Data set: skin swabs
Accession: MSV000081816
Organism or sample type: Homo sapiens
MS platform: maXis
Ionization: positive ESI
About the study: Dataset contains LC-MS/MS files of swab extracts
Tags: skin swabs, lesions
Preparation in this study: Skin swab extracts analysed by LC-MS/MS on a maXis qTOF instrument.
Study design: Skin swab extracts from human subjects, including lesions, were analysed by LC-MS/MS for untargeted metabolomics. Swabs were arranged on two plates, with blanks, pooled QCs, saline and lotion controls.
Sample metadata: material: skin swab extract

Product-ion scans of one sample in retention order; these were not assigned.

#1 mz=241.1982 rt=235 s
103.0759 882
123.1165 789
124.1182 798
139.0434 646
157.1308 806
164.1271 638
198.0941 999
203.1232 537
223.1702 688

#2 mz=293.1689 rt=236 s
147.0780 169
151.0738 63
201.1593 88
211.1450 129
215.1434 79
217.1139 91
219.1779 100
229.1607 264
247.1662 999
248.1683 313
273.1909 152
275.1603 184
291.1624 84
291.1918 78

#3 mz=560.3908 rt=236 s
86.0930 87
103.0411 94
103.0752 88
133.0853 136
147.0995 162
155.1026 132
232.1472 90
331.1443 89
370.1499 85
405.2813 83
498.2244 95
543.3826 353
558.8545 84
560.3984 999

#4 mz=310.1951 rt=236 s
95.0823 623
137.0067 543
159.1130 463
163.0623 524
167.1074 475
182.0817 536
187.0986 691
189.1454 456
230.0372 481
247.1659 999
293.1707 894
307.1942 493
308.1846 580
308.2274 543

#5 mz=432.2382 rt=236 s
155.1026 663
158.1052 530
165.1232 563
173.1140 625
174.1243 407
196.1351 421
228.1176 999
229.1225 530
262.1406 450
264.2428 455
293.2063 701
299.1863 426
300.1196 862
414.2300 653

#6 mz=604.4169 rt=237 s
110.0695 75
147.1005 83
161.1172 99
177.1141 72
279.1812 72
364.2702 85
383.2171 65
470.7881 75
548.3168 75
581.1189 71
587.3965 201
588.3986 218
602.3837 79
604.4218 999

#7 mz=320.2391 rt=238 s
93.0678 46
109.1038 73
115.0385 82
163.1058 51
170.1523 999
171.1538 239
194.1391 238
228.1960 46
260.1463 48
262.0919 48
272.2073 46
275.1337 54
301.1552 61
320.2415 578

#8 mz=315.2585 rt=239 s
212.1989 999
213.2018 120

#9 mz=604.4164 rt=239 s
101.0578 350
103.0404 220
104.0732 223
129.1019 359
133.0832 347
177.1088 263
199.0719 232
227.1694 244
239.1484 352
311.2039 235
318.1546 237
587.3831 311
594.3644 276
604.4221 999

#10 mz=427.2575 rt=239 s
101.0538 386
109.0941 364
117.0911 516
191.0597 500
194.0475 369
249.1240 695
274.1878 359
281.1451 472
303.1474 424
335.1153 348
341.1346 435
388.2058 494
408.2491 375
425.2692 999

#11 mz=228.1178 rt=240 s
182.1497 133
228.1190 999

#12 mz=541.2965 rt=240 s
126.0472 403
133.0833 490
147.0990 317
177.1142 496
237.0762 327
256.1624 388
284.1246 557
337.2441 999
338.2430 355
350.8095 340
371.2230 474
406.2163 327
430.2343 333
436.2279 352

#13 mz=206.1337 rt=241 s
102.0510 83
103.0557 88
117.0434 83
141.0921 103
152.1026 113
166.8257 72
170.1176 109
176.9733 136
188.1270 44
206.1368 999

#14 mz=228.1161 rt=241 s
109.0963 395
113.0599 328
195.1372 282
210.1105 266
226.1091 295
228.1188 999

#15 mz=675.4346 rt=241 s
87.0435 397
101.0581 509
133.0828 999
148.1098 448
152.1046 417
209.1019 432
213.1553 370
227.0596 401
238.1719 428
327.1152 409
337.2249 393
647.0169 390
671.9846 478
673.3813 602

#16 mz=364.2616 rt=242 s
124.0847 83
170.1504 999
171.1579 353
172.1560 89
215.1051 78
221.1503 90
238.1616 80
261.1797 82
301.1788 102
303.1958 80
342.1472 85
346.2628 77
347.1782 111
364.2652 473

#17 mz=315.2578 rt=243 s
89.0579 71
115.0763 53
146.0420 82
168.1082 47
173.1365 96
209.1261 55
212.1996 999
213.2051 53
214.2051 55
259.1707 79
269.1892 39
281.1400 60
284.1600 87
285.2733 44

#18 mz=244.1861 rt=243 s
95.0852 43
97.1007 60
163.1453 97
174.1358 42
180.1730 151
181.1673 47
191.1405 41
198.1804 44
208.1672 76
226.1808 999
227.1833 112
228.1906 75
229.1477 48
244.1838 86

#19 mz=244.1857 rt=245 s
97.1036 47
107.0842 64
114.1051 58
121.0936 43
163.1468 47
165.1240 45
174.1403 60
180.1747 144
181.9726 49
198.1906 103
207.1055 45
208.1685 87
226.1782 999
227.1722 107

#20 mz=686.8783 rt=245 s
173.1242 185
247.1305 401
344.1780 251
372.1648 163
447.2495 280
550.3301 177
554.8214 394
555.3191 270
563.8183 167
620.3740 999
620.8706 556
621.3735 187
677.6692 155
677.8727 172

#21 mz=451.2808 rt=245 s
121.0373 615
139.0479 999
140.0550 217
157.1380 229
170.1530 269
221.1387 198
235.1380 174
239.0943 177
258.2140 203
265.1461 174
296.1498 210
328.1730 172
369.1728 196
418.1177 172

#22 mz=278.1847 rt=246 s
91.0533 66
105.0676 58
117.0713 33
129.0688 21
167.0844 16
178.0760 25
178.0935 21
191.0846 127
193.1051 16
205.0995 30
218.1099 37
233.1298 198
234.1349 45
278.1885 999

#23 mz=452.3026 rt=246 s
120.0798 166
139.0497 999
140.0539 166
141.0513 163
177.1627 172
193.0503 245
220.1209 168
231.1371 168
246.1923 186
315.0586 180
341.4123 164
387.2720 168
391.2019 270
417.1370 201

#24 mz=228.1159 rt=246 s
91.0541 159
121.0992 121
147.1183 80
148.9248 128
158.9997 41
165.1263 91
193.1231 105
204.9628 173
211.1220 52
228.1172 999

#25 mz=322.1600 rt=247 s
88.0823 39
95.0882 65
133.0863 38
151.0379 139
169.0472 112
192.1351 69
220.1309 236
258.1902 43
259.1707 53
263.1427 47
305.1819 65
320.2483 40
320.2766 38
322.1641 999

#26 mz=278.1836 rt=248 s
91.0435 680
97.0596 645
153.0986 510
158.9518 476
179.0208 476
191.1001 707
193.1214 469
205.0088 503
219.1323 727
232.1255 496
233.1306 999
246.1387 476
260.0347 544
262.1748 516

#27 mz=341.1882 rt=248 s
99.0797 109
163.0723 168
173.1302 76
187.1459 125
193.0460 188
193.1422 104
201.1323 97
215.1382 98
277.2240 116
289.1745 101
300.0654 120
304.2063 97
323.1820 98
341.1909 999

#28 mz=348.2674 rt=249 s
109.0986 173
149.1302 253
155.1066 269
159.1202 169
171.1029 295
173.1158 485
195.1371 343
213.1461 685
277.2126 999
278.2190 206
295.2253 856
296.2259 349
331.1808 197
331.2708 192

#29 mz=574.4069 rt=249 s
103.0733 505
133.0855 563
139.1122 370
147.0967 710
173.0814 378
177.1097 390
179.1049 347
241.1615 370
307.2164 443
310.2010 370
359.0907 351
387.2059 332
526.2993 359
557.3837 999

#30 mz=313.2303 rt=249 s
98.9859 121
105.0676 125
109.1033 121
141.0901 131
155.1044 130
155.1214 118
173.1075 192
179.1424 170
249.2218 187
265.0548 121
277.2163 865
293.1745 128
295.2256 999
296.2319 158

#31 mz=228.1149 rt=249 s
184.1706 276
200.9804 947
209.1723 999
217.0941 683

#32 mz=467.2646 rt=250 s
89.0575 896
124.0845 685
125.0935 530
133.0808 530
140.0647 999
156.0664 525
170.1552 494
177.1134 844
208.1682 535
285.1896 530
295.2305 515
307.1362 510
364.2179 582
369.2162 494

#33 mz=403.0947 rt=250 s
177.1149 33
193.0482 999
194.0524 168
237.0752 307
238.0747 38
267.9925 26
297.0385 33
341.0651 407
359.0766 309
359.2569 29
360.0775 67
385.0890 655
385.2831 33
386.0927 180

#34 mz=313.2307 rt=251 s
97.0656 262
97.0996 188
111.0843 123
119.0867 205
121.1037 224
139.1099 150
155.1075 250
173.1177 229
195.1358 214
209.1283 140
235.0929 125
249.2213 261
277.2135 785
295.2245 999

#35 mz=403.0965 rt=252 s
133.0847 297
161.0987 212
193.0506 999
194.0527 302
237.0742 538
239.1640 355
250.1511 249
307.1974 424
341.0604 291
359.0729 276
367.2325 225
385.1017 572
401.1967 193
401.2451 294

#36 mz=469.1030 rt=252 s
89.0600 287
117.0695 143
140.0649 417
275.2020 136
277.0935 159
277.1700 149
335.2006 146
409.1839 182
413.2672 138
452.5307 175
453.2648 244
467.2595 154
467.2850 189
469.1099 999

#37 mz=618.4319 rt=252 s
89.0602 855
103.0767 610
129.0999 640
171.1155 574
233.1359 688
247.0727 682
273.1152 574
332.2081 521
375.2080 850
582.2764 628
601.4211 999
602.4148 837
616.4014 825
616.4176 760

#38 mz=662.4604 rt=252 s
88.0500 166
89.0589 167
133.0860 144
213.1449 104
295.2242 126
353.2303 123
357.1938 106
401.0510 105
507.2995 122
587.3510 119
645.4581 148
654.1591 158
658.9913 119
662.4655 999

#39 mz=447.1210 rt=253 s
89.0595 184
133.0827 172
193.0461 999
195.1186 198
237.0734 318
281.0962 268
283.1706 156
327.2020 352
371.2192 175
385.1018 395
427.2516 192
427.3226 154
429.1148 352
430.1227 189

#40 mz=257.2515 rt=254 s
121.0297 119
176.9785 111
182.0781 124
207.1608 124
212.2001 294
213.1967 84
220.2184 65
238.1127 67
257.2545 999

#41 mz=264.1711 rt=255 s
112.0367 84
117.0699 70
173.1279 86
178.0788 67
191.0846 80
203.0841 54
218.1049 60
219.1100 101
220.0299 57
233.1270 130
246.1929 95
248.0941 78
264.1736 999

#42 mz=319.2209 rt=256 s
133.0983 105
135.1153 92
147.1145 125
193.1184 95
199.1467 298
203.1790 414
245.1520 99
255.2118 372
273.2190 638
274.2290 189
277.1773 385
285.1495 92
301.2177 999
302.2195 159

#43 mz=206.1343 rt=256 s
102.0516 51
103.0738 48
169.1009 53
170.1169 58
171.1158 86
188.1241 214
189.1321 57
206.1369 999

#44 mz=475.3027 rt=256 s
89.0568 390
133.0844 999
151.0917 221
176.1166 694
177.1119 245
221.1343 243
239.1473 911
262.3143 235
283.1744 782
284.1710 316
307.2011 451
327.2025 556
371.2298 499
466.7992 283

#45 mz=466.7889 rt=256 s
89.0654 295
121.0367 420
133.0837 678
177.1102 253
190.0943 234
195.1189 281
239.1440 494
283.1711 638
307.1980 383
327.1982 999
349.1801 253
369.7487 243
375.7039 236
415.2573 298

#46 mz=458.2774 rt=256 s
89.0556 455
133.0866 922
176.1218 350
177.1112 501
239.1492 393
277.1996 302
283.1737 905
295.1918 288
307.1971 720
327.2016 999
328.2068 549
371.2243 937
381.1964 302
415.2480 458

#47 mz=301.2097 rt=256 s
79.0518 149
132.0881 99
133.1011 132
147.1140 85
157.1169 119
159.1128 161
197.1304 75
213.1573 99
213.7770 91
223.1107 86
255.2117 201
268.1989 127
283.1895 96
301.2104 999

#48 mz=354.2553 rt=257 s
87.0409 196
106.0705 201
121.0580 188
179.1064 286
213.1622 219
241.1515 198
243.1664 263
255.1351 296
255.1816 193
273.1938 330
289.2148 196
301.2158 999
319.2254 644
352.2185 247

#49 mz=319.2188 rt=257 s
131.0860 497
171.1101 739
193.1270 762
203.1800 874
215.0544 546
263.1629 589
273.2179 714
274.2211 536
277.1826 642
278.1868 729
299.1988 483
301.0912 454
301.2109 999
302.2253 526

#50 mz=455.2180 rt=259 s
123.0816 846
133.0858 999
177.1071 715
191.1263 661
205.1387 592
221.1378 676
224.2056 738
242.1893 769
259.0888 730
271.1974 592
399.1774 722
430.7538 630
431.2012 584
432.1546 584

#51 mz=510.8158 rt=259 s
133.0829 863
177.1121 392
195.1189 299
239.1470 406
283.1721 456
307.1975 401
327.1992 736
350.2020 181
369.7480 252
371.2260 999
393.2058 191
415.2551 470
457.2868 188
503.3083 247

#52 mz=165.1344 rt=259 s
82.0673 102
93.0739 87
96.0799 246
111.1158 588
112.1230 71
123.0981 35
137.0972 89
138.1260 999
139.1306 185

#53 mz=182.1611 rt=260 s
137.1340 366
139.0408 236
141.9568 999
152.0637 373
156.1326 267
159.9709 524
165.1222 208
182.1618 584

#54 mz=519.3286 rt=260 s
117.0921 443
133.0819 999
176.1145 570
177.1091 439
193.0454 271
239.1508 333
283.1750 503
327.1964 666
327.2595 417
371.2243 759
413.2604 345
415.2516 309
454.0135 261
459.2881 333

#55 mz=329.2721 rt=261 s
125.0925 31
157.1006 49
163.0715 33
169.1012 61
169.1566 34
171.0783 96
178.9631 38
203.1046 361
219.1306 34
226.2136 999
227.2195 53
228.1332 32
286.1904 52
327.0800 34

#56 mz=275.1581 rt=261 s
111.0684 83
137.1003 92
148.0358 94
161.1280 88
167.0776 74
173.0912 97
189.1224 81
191.0816 111
229.1577 195
230.1544 122
231.1767 80
233.1227 98
235.1281 96
275.1603 999

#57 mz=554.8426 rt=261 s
89.0588 619
133.0847 999
176.1190 163
177.1117 633
283.1712 244
307.1994 393
327.2003 519
371.2298 548
372.2415 163
415.2486 465
416.2564 150
459.2721 212
459.3039 123
460.2917 149

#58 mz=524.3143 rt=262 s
80.0528 412
89.0589 532
90.0620 319
117.0895 493
124.0750 438
133.0849 999
144.0746 380
177.1120 313
232.1870 422
327.2012 522
331.1198 342
372.2444 326
413.8965 490
521.3237 383

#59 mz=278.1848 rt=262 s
91.0527 37
105.0683 18
117.0686 24
155.0809 14
178.0762 36
179.0845 10
191.0844 68
192.0825 16
204.0927 16
205.1003 20
218.1065 41
233.1292 157
234.1349 32
278.1884 999

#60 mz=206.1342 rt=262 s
102.0513 90
183.1475 55
188.1113 32
189.1372 37
206.1347 999

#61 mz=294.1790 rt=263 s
91.0527 97
117.0693 98
151.1080 35
191.0853 88
192.0944 44
203.0893 34
205.1012 95
218.1003 29
233.1317 471
234.1333 106
276.0473 31
277.0349 42
277.2171 52
294.1832 999

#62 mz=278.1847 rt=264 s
117.0670 999
121.0332 362
133.0964 304
135.1171 254
139.0450 262
145.0942 329
179.0777 408
191.0893 533
204.0933 537
205.0983 633
217.0935 262
218.1097 466
231.1258 354
233.1377 587

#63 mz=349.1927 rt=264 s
142.9462 779
147.1000 825
185.1589 806
195.1380 852
213.1473 907
217.1565 999
240.8906 733
247.0815 825
251.1824 861
286.1385 760
305.2022 934
331.1979 980
331.2780 806
347.2046 879

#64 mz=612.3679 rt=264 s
89.0574 866
117.0935 246
133.0862 999
177.1124 646
178.1139 271
199.1232 268
201.1068 262
221.1361 358
307.2051 260
371.2270 366
394.2323 344
415.2546 280
525.2936 310
610.3615 300

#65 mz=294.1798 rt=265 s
91.0538 44
105.0686 62
117.0683 62
155.0841 28
178.0795 24
179.0837 18
191.0844 93
203.0831 23
204.0914 30
218.1079 56
233.1320 470
234.1350 77
277.2128 22
294.1835 999

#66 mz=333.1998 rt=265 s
95.0857 487
149.0945 456
161.1002 630
175.1157 507
195.0742 497
227.1394 481
239.1780 492
241.2009 589
251.1402 456
287.1976 615
296.2617 456
303.1917 979
317.2065 645
331.1905 999

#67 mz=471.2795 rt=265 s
166.1263 89
173.0914 91
177.1232 103
195.0943 118
226.1225 106
235.1273 97
319.1754 209
355.1821 91
371.2251 144
435.0640 127
453.3635 122
455.1590 107
469.2769 197
471.2814 999

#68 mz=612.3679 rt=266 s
89.0569 704
133.0851 999
134.0857 320
161.1133 340
163.0637 289
175.0941 315
177.1113 513
193.0465 961
194.0534 408
239.1467 365
265.1596 420
353.2207 315
415.2490 322
494.5896 297

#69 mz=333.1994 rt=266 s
109.1031 196
129.0863 328
186.1806 203
223.1460 186
239.1858 272
241.1973 245
244.1214 242
263.1967 198
275.1627 203
287.2025 431
295.2294 257
303.1943 999
308.9104 186
331.1903 404

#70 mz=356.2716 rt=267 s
138.0993 999
175.0834 593
231.0615 837
253.1902 577
263.2032 633
269.1628 642
272.9962 877
273.1830 609
277.2085 625
290.2188 820
295.1578 569
337.2301 577
338.1946 739
339.1884 609

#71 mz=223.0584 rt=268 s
141.9556 177
142.0254 166
160.1118 69
182.9694 151
190.9982 93
200.9691 96
207.0311 296
208.0329 86
213.0219 75
223.0610 999

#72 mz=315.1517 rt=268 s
100.1179 532
135.0779 432
147.1192 462
184.1743 427
187.0748 999
195.1180 542
228.0781 437
232.0361 507
237.1828 447
251.1631 492
269.1496 557
269.1909 708
279.2718 417
299.1874 733

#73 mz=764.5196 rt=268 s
133.0806 633
143.1065 611
147.0964 669
174.0949 769
193.0489 647
198.0853 769
226.1116 640
233.1401 661
431.1494 618
441.2520 776
581.3373 683
733.1161 611
740.8381 999
748.5169 755

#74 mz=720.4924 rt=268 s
103.0734 754
129.1029 446
133.0859 999
195.0566 558
206.1362 421
211.0676 642
227.1058 495
263.0953 710
264.1819 519
391.1780 504
425.1041 543
445.1639 475
665.3628 436
695.3426 426

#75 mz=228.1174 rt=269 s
95.0914 931
175.1451 999
193.1486 766

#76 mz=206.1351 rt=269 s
102.0565 82
103.0742 66
123.0458 94
138.1236 72
149.0903 62
170.1223 110
188.0669 59
206.1384 999

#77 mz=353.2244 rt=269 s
103.0756 225
147.1058 276
243.2047 246
261.2163 276
271.2095 584
287.1996 444
288.1989 397
289.2151 999
305.2001 236
317.2083 309
318.2035 383
335.2233 626
351.1552 319
351.2163 366

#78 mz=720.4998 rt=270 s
89.0586 451
133.0846 999
147.1047 443
168.1070 688
193.0462 368
205.1448 394
293.1667 662
387.1884 443
584.1949 372
595.2875 451
635.3950 381
649.9059 561
705.0186 372
714.7324 399

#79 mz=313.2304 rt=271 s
134.1020 67
141.1257 275
163.1097 107
165.0557 66
169.1200 198
173.1316 85
178.0443 60
213.1616 59
249.2156 64
259.2066 99
277.2155 312
278.2147 72
295.2242 999
296.2273 238

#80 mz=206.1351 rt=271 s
109.1048 125
126.0857 94
158.1177 93
165.1305 133
165.2065 25
188.1295 345
189.1337 107
203.0529 46
206.1360 999

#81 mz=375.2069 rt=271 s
91.0484 71
131.0904 86
145.1191 78
218.9931 90
239.1242 123
278.2143 72
285.1304 86
295.2211 128
313.2383 137
331.2570 71
344.1931 75
359.2033 87
373.1938 145
375.2113 999

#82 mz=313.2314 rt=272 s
99.1194 43
125.0938 48
141.1287 75
149.1311 38
153.1340 43
161.1290 36
165.1210 75
169.1189 62
189.1092 43
249.2197 47
255.1641 36
277.2135 320
295.2257 999
296.2292 169

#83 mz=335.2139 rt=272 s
120.0786 330
123.0787 334
159.1131 311
182.1111 381
183.1187 525
261.2194 412
262.2224 342
271.2052 999
273.1929 346
316.2026 307
317.2109 739
319.1675 319
319.1931 323
333.2122 502

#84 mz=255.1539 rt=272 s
96.0849 97
111.1210 169
125.0482 100
187.0034 151
193.1565 87
195.1368 999
196.1356 33
218.1522 125
231.1902 155
237.1512 118

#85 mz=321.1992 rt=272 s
84.0904 329
103.0770 375
123.1113 333
131.0812 362
192.1093 354
211.0734 383
215.1362 500
229.1930 308
239.1799 412
257.1952 995
273.1750 346
274.2188 495
303.1940 795
321.2012 999

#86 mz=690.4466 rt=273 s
133.0860 999
145.0902 588
146.0903 967
205.1459 563
237.0729 600
239.0948 715
267.1351 588
287.1743 816
314.8615 790
351.1640 575
414.2001 696
673.4445 841
683.4799 923
687.9094 594

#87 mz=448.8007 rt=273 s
89.0586 387
95.0829 617
133.1004 359
149.0173 345
178.0900 350
231.1455 359
233.1281 488
270.1927 336
291.1644 350
370.2004 626
387.7025 469
446.3173 382
447.2548 999
447.2870 782

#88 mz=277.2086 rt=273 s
82.0250 438
85.0411 568
125.0939 740
147.1103 596
183.8300 273
184.1162 496
184.1963 137
206.1294 999
212.0775 596
233.1102 151
274.1839 532

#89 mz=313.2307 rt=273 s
99.0792 71
127.1090 49
134.1014 48
141.1270 50
161.1276 75
163.1053 65
169.1177 124
247.2131 58
259.2075 80
277.2162 246
278.2172 76
293.2131 66
295.2244 999
296.2306 216

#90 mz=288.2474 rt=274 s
119.0881 117
157.0962 101
222.2195 281
224.2407 88
226.2113 87
229.1248 164
232.2029 218
250.2217 123
252.2311 999
253.2337 439
255.1648 99
265.2136 147
270.2462 273
288.2500 389

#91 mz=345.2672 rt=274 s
226.2141 999
227.2178 164
